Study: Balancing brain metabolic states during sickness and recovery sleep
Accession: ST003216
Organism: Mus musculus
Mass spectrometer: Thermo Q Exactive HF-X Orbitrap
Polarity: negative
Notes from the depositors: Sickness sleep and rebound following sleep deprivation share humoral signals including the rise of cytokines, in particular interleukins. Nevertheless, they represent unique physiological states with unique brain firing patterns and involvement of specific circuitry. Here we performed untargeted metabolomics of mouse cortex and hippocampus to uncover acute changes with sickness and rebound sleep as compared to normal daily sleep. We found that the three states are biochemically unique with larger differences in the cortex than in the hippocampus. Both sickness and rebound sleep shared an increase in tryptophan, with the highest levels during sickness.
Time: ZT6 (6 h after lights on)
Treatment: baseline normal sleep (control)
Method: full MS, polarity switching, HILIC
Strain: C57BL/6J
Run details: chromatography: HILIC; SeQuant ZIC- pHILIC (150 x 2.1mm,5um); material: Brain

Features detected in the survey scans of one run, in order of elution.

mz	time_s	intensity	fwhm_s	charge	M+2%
578.7921	962	3.2e5	9	-	-
716.7235	962	3.0e5	11	-	-
404.8697	962	3.0e5	16	-	-
612.7966	962	2.9e5	9	-	-
498.8089	962	2.6e5	11	-	-
386.8592	962	2.5e5	15	-	-
684.7566	962	2.4e5	7	-	-
769.7060	962	2.2e5	9	-	-
546.8251	962	2.0e5	9	-	-
338.8978	962	2.0e5	17	-	-
770.7250	962	1.9e5	5	-	-
706.7520	962	1.8e5	8	-	-
710.7378	962	1.8e5	7	-	-
641.7591	962	1.8e5	9	-	-
763.7201	962	1.7e5	7	-	-
747.7237	962	1.7e5	8	-	-
589.7956	962	1.7e5	8	-	-
628.7590	962	1.5e5	8	-	-
660.0910	962	1.5e5	8	-	-
202.9525	962	1.4e5	15	-	-
717.3976	962	1.4e5	14	-	-
389.3596	962	1.3e5	10	-	-
292.8870	962	1.3e5	15	-	-
324.8847	963	2.5e6	18	-	-
393.8634	963	1.8e6	10	1	-
373.8672	963	1.8e6	10	1	-
298.9054	963	1.7e6	18	-	-
388.8579	963	1.5e6	14	-	-
340.8813	963	1.4e6	11	-	-
456.8307	963	1.0e6	16	-	-
505.8130	963	1.0e6	11	-	-
320.8859	963	9.9e5	12	-	-
80.0117	963	9.6e5	11	-	-
366.8628	963	8.0e5	12	-	-
584.7772	963	7.7e5	11	-	-
140.9780	963	7.7e5	15	-	-
631.7743	963	4.8e5	8	-	-
611.7777	963	4.7e5	9	-	-
657.7555	963	3.6e5	9	-	-
434.8361	963	3.2e5	14	-	-
272.9216	963	2.9e5	14	-	-
614.7587	963	2.8e5	16	-	-
672.7600	963	2.7e5	16	-	-
124.0014	963	2.4e5	15	-	-
732.7339	963	1.8e5	9	-	-
742.7048	963	1.7e5	12	-	-
494.8227	963	1.7e5	9	-	-
796.7062	963	1.7e5	5	-	-
314.8999	963	1.7e5	9	-	-
484.8503	963	1.6e5	10	-	-
427.3509	963	1.5e5	9	-	-
593.4379	963	1.5e5	9	-	-
533.7965	963	1.3e5	8	-	-
166.9936	964	1.1e6	56	-	-
588.7771	964	5.1e5	16	-	-
116.9284	964	4.7e5	7	-	-
546.7858	964	4.5e5	15	-	-
630.7549	964	2.1e5	11	-	-
408.8545	964	1.9e5	12	-	-
577.7858	964	1.9e5	16	-	-
758.7146	964	1.8e5	10	-	-
400.3505	964	1.6e5	12	2	-
645.7594	964	1.5e5	15	-	-
720.7234	964	1.5e5	12	-	-
789.7017	964	1.3e5	6	-	-
143.1076	965	3.3e6	19	-	-
335.8758	965	1.2e6	16	-	-
573.7863	965	5.0e5	10	-	-
302.8899	965	3.8e5	11	-	-
445.8397	965	2.3e5	17	-	-
80.9651	965	2.1e5	23	-	-
487.8184	965	2.1e5	12	-	-
355.8723	965	2.0e5	11	-	-
513.7999	965	1.9e5	9	-	-
454.8327	965	1.8e5	9	-	-
401.8505	965	1.7e5	10	-	-
362.8763	965	1.4e5	14	-	-
705.7327	965	1.4e5	8	-	-
280.8948	965	1.4e5	18	-	-
596.7638	965	1.3e5	7	-	-
493.8033	965	1.3e5	16	-	-
403.8484	966	9.1e5	17	-	-
500.8229	966	5.6e5	19	-	-
544.8128	966	4.7e5	20	-	-
407.8356	966	2.2e5	12	-	-
460.8184	966	2.0e5	6	-	-
381.8542	966	1.3e5	9	-	-
592.7766	967	4.1e5	18	-	-
423.8449	967	3.4e5	17	-	-
713.7321	967	1.9e5	16	-	-
396.8447	967	1.8e5	14	-	-
539.7814	967	1.8e5	9	-	-
480.8142	967	1.7e5	6	-	-
416.8422	967	1.7e5	15	-	-
427.8320	967	1.6e5	9	-	-
486.8154	967	1.4e5	12	-	-
768.7411	967	1.3e5	7	-	-
171.1390	968	1.5e6	5	-	-
636.7948	968	1.1e6	8	-	-
537.8216	968	4.5e5	7	-	-
647.7861	968	2.7e5	7	-	-
411.8355	968	2.1e5	7	-	-
486.7997	968	2.1e5	8	-	-
310.8774	968	2.0e5	15	-	-
532.7902	968	1.7e5	5	-	-
475.8087	968	1.7e5	11	-	-
446.8228	968	1.6e5	9	-	-
812.7051	968	1.6e5	6	-	-
757.7501	968	1.6e5	5	-	-
306.9024	968	1.5e5	8	-	-
582.7694	968	1.4e5	8	-	-
464.8177	970	2.4e5	11	-	-
468.8172	970	2.2e5	6	-	-
400.8444	970	1.9e5	5	-	-
611.7552	970	1.8e5	6	-	-
543.7815	970	1.7e5	9	-	-
589.7726	970	1.6e5	6	-	-
735.7683	970	1.6e5	6	-	-
534.8178	970	1.3e5	7	-	-
713.7858	970	1.2e5	7	-	-
204.9131	971	3.7e5	12	-	-
578.7814	971	2.3e5	6	-	-
812.7596	971	2.1e5	7	-	-
556.8000	971	1.8e5	7	-	-
655.7734	971	1.8e5	5	-	-
446.8356	971	1.7e5	7	-	-
834.7416	971	1.7e5	7	-	-
674.7507	971	1.6e5	7	-	-
256.9178	971	1.4e5	32	-	-
138.0195	972	3.7e6	11	-	-
84.0090	972	1.8e6	29	-	-
171.1390	972	1.5e6	5	-	-
592.8308	972	1.2e6	9	-	-
212.9124	972	1.0e6	5	-	-
614.8128	972	7.8e5	10	-	-
424.8535	972	3.8e5	8	-	-
435.8443	972	3.5e5	7	-	-
652.7690	972	3.5e5	7	-	-
340.8585	972	2.8e5	9	-	-
476.8041	972	2.7e5	7	-	-
380.8511	972	2.2e5	9	-	-
545.8085	972	1.7e5	8	-	-
680.8129	972	1.5e5	6	-	-
314.8795	972	1.5e5	10	-	-
136.0515	972	1.3e5	10	-	-
702.7952	972	1.3e5	6	-	-
78.9590	973	2.9e6	7	-	-
570.8487	973	1.3e6	12	-	-
274.8870	973	7.1e5	10	-	-
630.7869	973	5.1e5	8	-	-
454.8224	973	5.0e5	9	-	-
768.7954	973	2.4e5	7	-	-
790.7776	973	2.2e5	7	-	-
178.9339	973	1.8e5	12	-	-
182.9311	973	1.8e5	23	-	-
691.8040	973	1.7e5	7	-	-
699.7911	973	1.5e5	6	-	-
174.9421	973	1.5e5	17	-	-
669.8221	973	1.5e5	5	-	-
757.8044	973	1.3e5	5	-	-
372.9024	974	3.5e6	78	1	3
234.9233	974	1.1e6	171	-	-
432.8402	974	9.3e5	11	-	-
191.0196	974	5.9e5	174	-	-
746.8138	974	3.2e5	17	-	-
658.8312	974	1.9e5	5	-	-
668.7427	974	1.5e5	10	-	-
443.8313	974	1.4e5	7	-	-
647.8403	974	1.3e5	9	-	-
608.8049	975	5.3e5	12	-	-
299.8632	975	2.5e5	16	-	-
806.7518	975	1.5e5	7	-	-
677.8093	975	1.4e5	8	-	-
212.9125	976	3.3e6	6	-	-
143.1076	976	3.3e6	8	-	-
234.8944	976	7.5e5	15	-	-
646.7605	976	1.9e5	9	-	-
470.7959	976	1.5e5	9	-	-
78.9590	977	3.2e6	5	-	-
138.9414	977	2.2e5	14	-	-
784.7702	977	2.0e5	12	-	-
666.8178	977	1.7e5	8	-	-
220.8871	977	1.5e5	12	-	-
219.1753	979	2.8e6	35	-	-
94.9903	979	2.5e6	11	-	-
171.1390	979	1.7e6	9	-	-
410.8584	979	1.4e6	15	-	-
160.9493	979	9.5e5	17	-	-
174.9375	979	8.1e5	25	-	-
448.8143	979	3.8e5	11	-	-
426.8323	979	3.3e5	11	-	-
624.7788	979	3.0e5	11	-	-
214.9106	979	2.6e5	17	-	-
296.8946	979	2.4e5	14	-	-
290.8609	979	1.9e5	10	-	-
567.8446	979	1.8e5	11	-	-
350.9056	979	1.7e5	19	-	-
831.7916	979	1.4e5	10	-	-
72.9696	979	1.4e5	15	-	-
116.9594	980	1.0e6	15	-	-
586.8227	980	9.6e5	15	1	9
602.7968	980	3.1e5	11	-	-
762.7878	980	3.1e5	10	-	-
139.9754	980	2.9e5	15	-	-
252.9050	980	2.0e5	15	-	-
80.9650	980	1.8e5	11	-	-
743.8093	980	1.7e5	14	-	-
655.8273	980	1.7e5	15	-	-
138.0195	981	3.8e6	5	-	-
87.0451	981	3.4e6	62	-	-
73.0294	981	2.3e6	7	-	-
388.8765	981	1.3e6	14	-	-
93.0012	981	9.8e5	47	-	-
174.9361	981	2.1e5	11	-	-
250.8684	981	2.0e5	11	-	-
95.9856	981	1.4e5	14	-	-
78.9590	982	3.2e6	6	-	-
129.0920	982	2.4e6	12	-	-
176.9607	982	1.5e6	21	-	-
84.0090	982	1.5e6	10	-	-
274.8819	982	7.5e5	54	-	-
820.8007	982	1.6e5	15	-	-
556.8533	982	1.5e5	17	-	-
663.8144	982	1.3e5	9	-	-
89.0243	983	1.3e6	6	-	-
174.9524	983	1.0e6	23	-	-
158.9502	983	4.1e5	169	-	-
350.9330	983	1.8e5	10	-	-
564.8406	984	1.2e6	15	-	-
174.9761	984	7.0e5	17	-	-
740.8057	984	2.7e5	16	-	-
174.9987	984	1.5e5	17	-	-
908.7825	984	1.4e5	12	-	-
73.0294	985	2.0e6	8	-	-
174.9618	985	9.1e5	8	-	-
174.9633	985	4.8e5	17	-	-
809.8098	985	1.5e5	18	-	-
272.9240	986	1.0e6	164	-	-
644.8364	986	1.8e5	18	-	-
633.8453	986	1.5e5	8	-	-
96.9695	988	1.3e6	5	-	-
732.8186	988	2.4e5	17	-	-
174.9661	988	1.5e5	21	-	-
648.8222	988	1.4e5	30	-	-
174.9523	989	8.8e5	16	-	-
156.9426	989	2.5e5	8	-	-
175.6325	989	1.6e5	27	-	-
129.0920	990	2.4e6	18	-	-
138.9354	990	2.0e5	136	-	-
219.1753	991	2.8e6	7	-	-
93.0012	991	9.5e5	8	-	-
724.8323	991	7.0e5	65	-	-
350.9080	991	2.8e5	17	-	-
106.0409	991	2.4e5	8	-	-
736.8051	991	1.5e5	25	-	-
636.8493	993	2.5e5	12	-	-
174.2845	994	1.5e5	26	-	-
73.0294	995	2.0e6	14	-	-
84.0090	995	1.5e6	10	-	-
625.8578	995	1.7e5	29	-	-
812.8138	998	2.1e5	34	-	-
171.1390	999	1.7e6	28	-	-
176.9607	999	1.6e6	18	-	-
174.9693	999	2.3e5	19	-	-
912.7690	999	1.6e5	42	-	-
379.8296	999	1.5e5	12	-	-
94.9903	1000	2.3e6	3	-	-
166.9940	1000	9.7e5	7	-	-
332.9100	1000	5.4e5	159	-	-
572.8122	1000	1.9e5	59	-	-
78.9590	1001	3.4e6	14	-	-
156.9428	1001	2.6e5	14	-	-
174.9144	1001	1.6e5	36	-	-
219.1753	1002	2.7e6	11	-	-
84.0091	1002	1.6e6	9	-	-
93.0012	1002	9.7e5	51	-	-
174.9749	1002	8.0e5	18	-	-
112.9855	1002	6.5e5	258	-	-
170.9970	1002	2.1e5	151	-	-
80.9651	1002	1.8e5	7	-	-
548.8666	1003	2.8e6	99	-	-
89.0244	1003	1.2e6	15	-	-
527.8881	1003	3.7e5	150	-	-
156.9306	1003	2.4e5	21	-	-
900.7959	1003	2.3e5	53	-	-
94.9903	1004	2.5e6	17	-	-
174.9521	1004	1.1e6	25	-	-
174.9375	1004	7.7e5	11	-	-
713.8405	1004	3.3e5	89	-	-
350.9082	1004	3.2e5	48	-	-
156.9422	1004	3.1e5	28	-	-
549.8476	1004	2.1e5	24	-	-
174.9986	1004	1.4e5	19	-	-
725.8139	1007	2.1e5	33	-	-
87.0451	1008	3.3e6	17	-	-
84.0090	1008	1.4e6	5	-	-
106.0409	1008	3.7e5	5	-	-
889.8051	1008	2.9e5	19	-	-
813.7964	1008	2.5e5	112	-	-
83.0250	1008	2.3e5	5	-	-
825.7696	1008	1.4e5	7	-	-
219.1753	1009	2.6e6	7	-	-
80.9650	1009	1.7e5	8	-	-
637.8308	1010	2.0e5	26	-	-
174.9732	1011	3.5e5	7	-	-
748.7758	1011	1.4e5	43	-	-
143.1076	1012	3.1e6	7	-	-
73.0294	1013	2.1e6	18	-	-
219.1753	1015	2.6e6	6	-	-
174.9759	1015	7.1e5	9	-	-
174.9375	1016	8.3e5	17	-	-
238.8916	1017	1.2e6	115	-	-
318.8578	1017	2.0e5	108	-	-
78.9590	1018	3.2e6	17	-	-
98.0246	1018	3.4e5	59	-	-
352.9246	1019	1.0e6	164	-	-
87.7311	1019	3.8e5	165	-	-
801.8229	1019	3.3e5	104	-	-
281.9338	1019	1.7e5	50	-	-
174.9985	1019	1.5e5	17	-	-
87.0451	1020	3.4e6	28	-	-
129.0920	1020	2.5e6	30	-	-
96.9695	1020	1.5e6	29	-	-
174.9746	1020	7.7e5	9	-	-
901.7784	1020	2.1e5	44	-	-
219.1753	1021	2.7e6	18	-	-
171.1390	1021	1.6e6	10	-	-
135.9449	1021	2.4e5	99	-	-
256.9022	1021	2.3e5	101	-	-
966.7953	1023	1.8e5	30	-	-
80.9651	1024	1.9e5	15	-	-
111.0199	1025	1.6e5	88	-	-
132.0566	1025	1.3e5	7	-	-
196.9385	1026	2.8e6	8	-	-
351.9239	1026	9.9e5	162	-	-
85.0294	1026	4.3e5	189	-	-
790.8319	1026	3.3e5	14	-	-
87.7320	1026	2.9e5	164	-	-
143.1076	1027	3.5e6	15	-	-
94.9902	1027	2.7e6	23	-	-
89.0243	1027	1.2e6	7	-	-
350.8687	1027	1.8e5	166	-	-
73.0294	1028	2.2e6	14	-	-
176.9606	1028	1.6e6	45	-	-
174.9524	1028	1.1e6	39	-	-
156.9427	1028	3.1e5	12	-	-
534.8705	1028	2.6e5	69	-	-
174.9699	1028	2.6e5	7	-	-
357.9098	1028	1.6e5	35	-	-
702.8494	1029	9.0e5	150	1	7
174.9749	1029	8.4e5	27	-	-
156.9626	1029	2.6e5	57	-	-
352.8996	1029	1.7e5	126	-	-
174.9987	1032	1.5e5	5	-	-
156.9614	1033	2.5e5	64	-	-
350.9721	1033	1.7e5	74	-	-
166.9936	1034	9.6e5	14	-	-
174.9524	1035	9.3e5	38	-	-
358.9064	1035	5.8e5	153	-	-
156.9422	1035	2.9e5	16	-	-
727.7962	1035	1.8e5	71	-	-
73.0294	1036	2.0e6	14	-	-
171.1390	1036	1.6e6	41	-	-
350.9090	1036	3.0e5	57	-	-
350.9101	1036	2.8e5	14	-	-
80.9651	1036	1.9e5	15	-	-
129.0920	1037	2.4e6	14	-	-
84.0090	1037	1.6e6	44	-	-
115.0399	1037	1.0e6	241	-	-
878.8140	1037	4.3e5	64	-	-
174.9416	1037	4.0e5	18	-	-
143.1076	1038	3.2e6	11	-	-
89.0243	1038	1.2e6	19	-	-
550.8302	1038	6.7e5	157	1	-
636.8489	1038	1.4e5	16	-	-
94.9901	1039	2.0e6	7	-	-
174.9591	1039	1.8e6	6	-	-
174.9617	1041	8.7e5	9	-	-
96.9695	1043	1.4e6	12	-	-
94.9902	1045	2.3e6	16	-	-
174.9701	1046	2.3e5	7	-	-
219.1753	1047	2.5e6	33	-	-
174.9635	1048	3.1e5	9	-	-
93.0012	1050	8.8e5	17	-	-
129.0920	1052	2.5e6	14	-	-
350.9332	1052	3.1e5	134	-	-
80.9650	1052	2.2e5	12	-	-
890.7877	1053	1.9e5	7	-	-
143.1076	1054	3.4e6	10	-	-
372.8902	1054	4.0e5	161	-	-
548.8542	1054	3.3e5	109	-	-
87.0450	1055	3.6e6	9	-	-
174.9523	1055	1.1e6	12	-	-
174.9521	1055	1.0e6	27	-	-
350.9080	1055	3.3e5	17	-	-
156.9420	1055	3.0e5	16	-	-
174.9981	1055	1.5e5	16	-	-
158.9252	1056	3.2e5	124	-	-
84.0090	1057	1.4e6	3	-	-
78.9590	1059	3.0e6	11	-	-
